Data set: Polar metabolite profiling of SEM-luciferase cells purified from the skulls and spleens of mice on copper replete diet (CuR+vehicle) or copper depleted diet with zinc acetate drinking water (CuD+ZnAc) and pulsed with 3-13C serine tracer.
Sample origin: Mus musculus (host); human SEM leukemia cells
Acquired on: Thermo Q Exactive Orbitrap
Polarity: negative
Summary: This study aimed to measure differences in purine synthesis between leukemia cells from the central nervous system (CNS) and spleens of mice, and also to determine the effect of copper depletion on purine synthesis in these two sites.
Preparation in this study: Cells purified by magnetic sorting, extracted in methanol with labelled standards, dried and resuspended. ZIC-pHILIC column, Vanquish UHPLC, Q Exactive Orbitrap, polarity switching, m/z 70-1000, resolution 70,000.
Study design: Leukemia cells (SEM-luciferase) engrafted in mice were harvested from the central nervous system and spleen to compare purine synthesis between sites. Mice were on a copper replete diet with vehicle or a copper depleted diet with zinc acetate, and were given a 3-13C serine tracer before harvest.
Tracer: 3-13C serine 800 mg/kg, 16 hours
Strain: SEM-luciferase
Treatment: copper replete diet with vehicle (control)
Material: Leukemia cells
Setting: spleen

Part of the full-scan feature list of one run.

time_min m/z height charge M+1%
9.27 112.004 2.2e5 - -
9.29 119.035 2.3e6 - -
9.29 265.057 2.1e6 1 14
9.29 127.999 1.8e6 - -
9.29 86.001 6.5e5 - -
9.29 191.091 4.0e5 - -
9.29 327.181 3.6e5 - -
9.29 232.498 3.2e5 - -
9.29 335.044 3.2e5 - -
9.29 381.033 3.1e5 - -
9.29 144.002 2.9e5 - -
9.29 337.332 2.7e5 - -
9.31 152.981 3.1e6 - -
9.31 447.992 1.3e6 1 29
9.31 164.057 1.2e6 - -
9.31 275.041 1.0e6 - -
9.31 129.014 8.6e5 - -
9.31 157.124 8.3e5 - -
9.31 566.115 8.1e5 - -
9.31 533.066 6.7e5 - -
9.31 499.061 5.0e5 - -
9.31 589.027 4.6e5 - -
9.31 113.005 3.1e5 - -
9.33 193.024 3.0e6 - -
9.33 343.029 2.1e6 - -
9.33 466.003 1.4e6 - -
9.33 147.037 1.1e6 - -
9.33 211.035 8.5e5 - -
9.33 258.039 6.4e5 - -
9.33 294.994 3.9e5 - -
9.33 246.043 3.0e5 - -
9.33 505.032 2.9e5 - -
9.33 390.051 2.7e5 - -
9.33 102.020 2.2e5 - -
9.35 515.057 1.7e6 - -
9.35 131.024 1.6e6 - -
9.35 129.024 9.0e5 - -
9.35 658.031 6.8e5 - -
9.35 584.125 6.5e5 - -
9.35 337.042 6.5e5 - -
9.35 167.989 4.5e5 - -
9.35 346.047 3.6e5 - -
9.35 461.025 3.5e5 - -
9.35 164.981 3.5e5 - -
9.35 587.997 3.4e5 - -
9.35 151.002 3.3e5 - -
9.35 147.019 3.1e5 - -
9.35 131.026 2.8e5 - -
9.36 191.011 1.6e6 - -
9.36 147.024 1.4e6 - -
9.36 361.040 1.3e6 - -
9.36 640.021 1.3e6 1 43
9.36 290.968 9.6e5 - -
9.36 251.018 9.4e5 - -
9.36 299.039 7.0e5 - -
9.36 312.938 5.4e5 - -
9.36 448.006 5.2e5 - -
9.36 609.084 3.9e5 - -
9.38 428.058 3.1e6 - -
9.38 134.047 2.9e6 1 12
9.38 405.030 2.6e6 - -
9.38 441.051 1.7e6 - -
9.38 73.030 1.4e6 - -
9.38 502.981 7.2e5 - -
9.38 563.070 4.9e5 - -
9.38 167.045 3.6e5 - -
9.38 421.004 3.6e5 - -
9.38 210.029 3.5e5 - -
9.38 216.020 3.5e5 - -
9.40 361.019 2.7e6 - -
9.40 130.999 2.1e6 - -
9.40 102.028 1.1e6 - -
9.40 365.054 1.0e6 - -
9.40 385.052 7.5e5 - -
9.40 628.059 7.5e5 - -
9.40 820.086 6.3e5 - -
9.40 319.049 5.7e5 - -
9.40 207.051 5.6e5 - -
9.40 617.033 5.5e5 - -
9.40 487.022 5.1e5 - -
9.40 596.030 4.5e5 - -
9.40 517.212 4.3e5 - -
9.40 199.171 4.1e5 - -
9.40 225.041 3.5e5 - -
9.40 556.096 3.4e5 - -
9.40 283.008 3.2e5 - -
9.40 235.046 3.2e5 - -
9.40 379.050 3.1e5 - -
9.40 96.993 2.7e5 - -
9.40 103.029 2.0e5 - -
9.42 599.021 9.4e5 - -
9.42 263.018 5.3e5 - -
9.42 301.019 5.1e5 - -
9.42 140.983 4.9e5 - -
9.42 193.008 4.9e5 - -
9.42 439.014 4.4e5 - -
9.42 364.057 4.1e5 - -
9.42 494.048 3.2e5 - -
9.42 91.022 2.9e5 - -
9.44 147.036 1.4e6 - -
9.44 273.039 1.2e6 - -
9.44 129.025 1.2e6 - -
9.44 168.991 9.1e5 - -
9.44 379.030 8.5e5 - -
9.44 303.537 8.3e5 - -
9.44 583.061 4.6e5 - -
9.44 343.018 4.4e5 - -
9.44 233.007 3.7e5 - -
9.44 253.051 3.3e5 - -
9.46 425.004 3.0e6 - -
9.46 613.143 1.6e6 1 35
9.46 443.015 1.6e6 1 18
9.46 78.959 1.1e6 - -
9.46 586.994 9.5e5 - -
9.46 100.012 8.6e5 - -
9.46 601.071 6.8e5 - -
9.46 538.083 5.8e5 - -
9.46 86.033 5.7e5 - -
9.46 405.069 4.4e5 - -
9.46 191.032 4.4e5 - -
9.46 344.033 3.9e5 - -
9.46 128.981 3.9e5 - -
9.46 190.948 3.8e5 - -
9.46 378.086 3.6e5 - -
9.46 84.017 2.6e5 - -
9.48 183.007 5.0e5 - -
9.48 541.086 4.4e5 - -
9.48 362.022 3.9e5 - -
9.48 465.067 3.7e5 - -
9.48 135.971 3.3e5 - -
9.50 161.010 1.4e6 - -
9.50 166.044 1.2e6 - -
9.50 129.026 4.5e5 - -
9.50 89.013 4.3e5 - -
9.50 144.030 3.9e5 - -
9.50 231.000 2.8e5 - -
9.50 290.089 2.8e5 - -
9.50 185.004 2.2e5 - -
9.52 201.004 1.8e6 - -
9.52 132.030 9.2e5 - -
9.52 193.036 9.0e5 - -
9.52 422.076 7.9e5 - -
9.52 202.073 5.9e5 - -
9.52 212.003 5.4e5 - -
9.52 173.026 4.4e5 - -
9.52 479.086 3.8e5 - -
9.52 229.036 3.3e5 - -
9.52 190.950 3.2e5 - -
9.52 435.056 3.2e5 - -
9.52 333.019 2.6e5 - -
9.52 346.025 2.6e5 - -
9.54 557.080 1.5e6 1 32
9.54 382.045 4.0e5 - -
9.54 251.041 3.5e5 - -
9.54 290.991 3.4e5 - -
9.54 381.105 1.9e5 - -
9.56 175.017 9.9e5 - -
9.56 208.047 6.9e5 - -
9.56 231.051 3.7e5 - -
9.56 294.084 3.5e5 - -
9.56 170.995 2.1e5 - -
9.58 243.028 1.3e6 - -
9.58 112.041 2.8e5 - -
9.58 451.052 2.7e5 - -
9.58 183.030 2.6e5 - -
9.58 202.036 2.4e5 - -
9.60 523.073 1.0e6 - -
9.60 481.041 8.9e5 2 43
9.60 350.051 8.8e5 - -
9.60 381.544 8.8e5 - -
9.60 274.010 7.7e5 - -
9.60 163.077 2.1e5 - -
9.60 124.023 2.1e5 - -
9.61 267.074 1.5e6 - -
9.61 354.022 1.4e6 - -
9.61 332.040 1.2e6 - -
9.61 282.035 1.1e6 - -
9.61 292.021 1.1e6 - -
9.61 197.996 9.2e5 - -
9.61 377.035 8.2e5 - -
9.61 270.039 7.8e5 - -
9.61 320.063 6.1e5 - -
9.61 140.006 5.8e5 - -
9.61 288.049 5.7e5 - -
9.61 382.064 4.9e5 - -
9.61 96.009 4.7e5 - -
9.61 495.041 4.0e5 - -
9.61 510.042 4.0e5 - -
9.61 421.025 3.8e5 - -
9.61 269.213 2.9e5 - -
9.61 391.089 2.9e5 - -
9.61 124.041 2.9e5 - -
9.61 454.572 2.8e5 - -
9.61 189.041 2.5e5 - -
9.61 180.031 2.3e5 - -
9.63 112.988 2.2e6 - -
9.63 140.018 7.6e5 - -
9.63 275.125 6.5e5 - -
9.63 310.032 6.1e5 - -
9.63 396.972 4.9e5 - -
9.63 354.010 4.2e5 - -
9.63 217.990 4.2e5 - -
9.63 561.051 2.9e5 - -
9.63 201.041 2.8e5 - -
9.63 241.036 2.5e5 - -
9.63 265.148 2.5e5 - -
9.63 140.057 2.1e5 - -
9.63 159.067 1.8e5 - -
9.65 173.016 3.0e6 2 17
9.65 175.033 8.0e5 - -
9.65 314.029 5.8e5 - -
9.65 219.051 3.9e5 - -
9.65 372.032 3.4e5 - -
9.65 175.989 2.2e5 - -
9.65 175.010 1.9e5 - -
9.67 303.013 2.7e6 - -
9.67 369.023 6.7e5 - -
9.67 370.017 6.3e5 - -
9.67 755.079 6.0e5 - -
9.67 323.078 5.4e5 - -
9.67 118.999 4.5e5 - -
9.67 440.999 3.6e5 - -
9.67 422.051 3.6e5 - -
9.67 268.077 3.5e5 - -
9.67 224.057 2.4e5 - -
9.67 377.074 2.3e5 - -
9.67 231.028 2.2e5 - -
9.69 100.041 1.4e6 - -
9.69 399.043 1.3e6 1 20
9.69 154.981 7.6e5 - -
9.69 149.028 5.1e5 - -
9.69 417.053 5.0e5 - -
9.69 338.027 4.9e5 - -
9.69 316.045 4.7e5 - -
9.69 249.026 3.3e5 - -
9.69 184.025 2.8e5 - -
9.69 524.076 2.4e5 - -
9.69 166.051 1.9e5 - -
9.69 171.139 1.9e5 - -
9.69 343.078 1.8e5 - -
9.71 228.997 1.6e6 - -
9.71 415.038 1.3e6 - -
9.71 555.064 1.3e6 1 25
9.71 161.994 1.1e6 - -
9.71 140.019 7.2e5 - -
9.71 444.033 5.8e5 - -
9.71 141.009 5.1e5 - -
9.71 198.004 4.3e5 - -
9.71 266.981 3.1e5 - -
9.71 382.966 2.9e5 - -
9.71 153.031 2.8e5 - -
9.71 182.994 2.8e5 - -
9.71 180.005 2.7e5 - -
9.71 167.035 2.5e5 - -
9.71 437.019 2.4e5 - -
9.71 368.009 2.3e5 - -
9.71 291.036 2.2e5 - -
9.71 185.969 2.1e5 - -
9.71 211.025 1.7e5 - -
9.71 82.030 1.5e5 - -
9.73 351.094 4.1e5 - -
9.73 86.025 3.9e5 - -
9.73 179.992 3.6e5 - -
9.73 223.994 3.5e5 - -
9.73 115.040 2.9e5 - -
9.73 313.165 2.8e5 - -
9.73 283.036 2.6e5 - -
9.73 240.052 2.5e5 - -
9.73 115.077 2.5e5 - -
9.75 381.982 1.2e6 1 17
9.75 209.020 4.5e5 - -
9.75 602.988 4.3e5 - -
9.75 200.974 3.1e5 - -
9.75 365.010 2.7e5 - -
9.75 201.052 2.0e5 - -
9.77 140.007 5.9e5 - -
9.77 416.041 2.5e5 - -
9.77 291.009 2.4e5 - -
9.77 173.082 2.4e5 - -
9.77 168.031 2.1e5 - -
9.77 187.062 1.8e5 - -
9.77 241.218 1.6e5 - -
9.79 138.020 1.9e6 - -
9.79 83.025 4.3e5 - -
9.79 285.026 2.5e5 - -
9.79 200.998 2.2e5 - -
9.79 154.051 1.7e5 - -
9.81 223.025 2.9e5 - -
9.81 379.009 2.7e5 - -
9.81 440.999 2.5e5 - -
9.81 113.036 2.0e5 - -
9.83 312.173 1.5e6 - -
9.83 219.978 1.1e6 - -
9.83 197.978 1.0e6 - -
9.83 445.018 7.5e5 - -
9.83 116.035 4.5e5 - -
9.83 197.973 4.3e5 - -
9.83 400.991 3.8e5 - -
9.83 319.032 2.0e5 - -
9.84 259.971 1.6e6 - -
9.84 424.043 1.3e6 - -
9.84 197.997 1.0e6 - -
9.84 197.977 1.0e6 - -
9.84 229.012 8.9e5 - -
9.84 455.086 5.4e5 - -
9.84 379.966 4.9e5 - -
9.84 326.974 4.2e5 - -
9.84 335.976 3.8e5 - -
9.84 175.087 2.6e5 - -
9.84 203.020 1.9e5 - -
9.84 96.985 1.8e5 - -
9.84 269.132 1.5e5 - -
9.86 406.032 3.3e6 - -
9.86 578.961 1.5e6 1 27
9.86 288.997 1.3e6 - -
9.86 422.027 1.0e6 - -
9.86 310.979 3.7e5 - -
9.86 304.992 3.5e5 - -
9.86 376.042 2.5e5 - -
9.86 143.035 1.6e5 - -
9.88 295.886 7.6e5 - -
9.88 307.008 4.9e5 - -
9.88 261.109 4.9e5 - -
9.88 335.966 3.0e5 - -
9.88 121.041 2.2e5 - -
9.88 248.979 2.1e5 - -
9.90 322.045 2.3e6 1 9
9.90 103.004 1.4e6 - -
9.90 379.034 6.1e5 - -
9.90 420.023 4.1e5 - -
9.90 183.013 4.0e5 - -
9.90 98.974 3.7e5 - -
9.90 227.202 3.4e5 - -
9.90 136.962 2.8e5 - -
9.90 199.025 2.7e5 - -
9.90 287.041 2.3e5 - -
9.90 233.155 1.5e5 - -
9.90 175.044 1.5e5 - -
9.92 198.918 6.6e5 - -
9.92 357.948 5.3e5 - -
9.92 407.084 4.6e5 - -
9.92 273.002 4.1e5 - -
9.92 521.060 3.8e5 - -
9.92 292.924 3.7e5 - -
9.92 230.968 3.1e5 - -
9.92 197.911 2.9e5 - -
9.92 125.900 2.5e5 - -
9.92 175.061 2.4e5 - -
9.92 425.095 2.4e5 - -
9.92 204.999 2.1e5 - -
9.92 322.981 1.7e5 - -
9.94 216.929 1.5e6 - -
9.94 333.060 1.4e6 1 13
9.94 259.023 1.3e6 - -
9.94 295.068 7.4e5 - -
9.94 174.947 5.8e5 - -
9.94 314.906 5.7e5 - -
9.94 136.950 5.3e5 - -
9.94 198.005 3.7e5 - -
9.94 132.947 3.1e5 - -
9.94 280.036 3.0e5 - -
9.94 335.043 2.9e5 - -
9.94 294.180 2.6e5 - -
9.94 580.957 2.5e5 - -
9.94 205.036 2.5e5 - -
9.94 378.037 1.5e5 - -
9.94 405.048 1.3e5 - -
9.96 492.943 9.8e5 1 23
9.96 185.009 4.8e5 - -
9.96 158.926 3.9e5 - -
9.96 394.032 3.6e5 - -
9.96 101.036 2.3e5 - -
9.96 166.051 1.8e5 - -
9.96 378.086 1.6e5 - -
9.96 277.145 1.6e5 - -
9.96 455.926 1.5e5 - -
9.98 377.018 2.7e6 1 18
9.98 395.028 1.4e6 - -
9.98 393.013 1.2e6 - -
9.98 161.046 8.7e5 - -
9.98 337.042 6.1e5 - -
9.98 175.034 5.8e5 - -
9.98 154.004 4.1e5 - -
9.98 135.971 3.6e5 - -
9.98 392.017 3.2e5 - -
9.98 254.914 2.7e5 - -
9.98 299.016 2.6e5 - -
9.98 101.061 2.3e5 - -
9.98 159.067 2.2e5 - -
10.00 361.023 8.2e5 - -
10.00 376.022 7.5e5 - -
10.00 360.027 2.6e5 - -
10.00 379.069 2.4e5 - -
10.00 148.994 1.6e5 - -
10.02 332.032 1.7e6 - -
10.02 153.991 9.7e5 - -
10.02 350.042 9.2e5 - -
10.02 118.952 8.1e5 - -
10.02 177.004 8.0e5 - -
10.02 334.031 7.7e5 - -
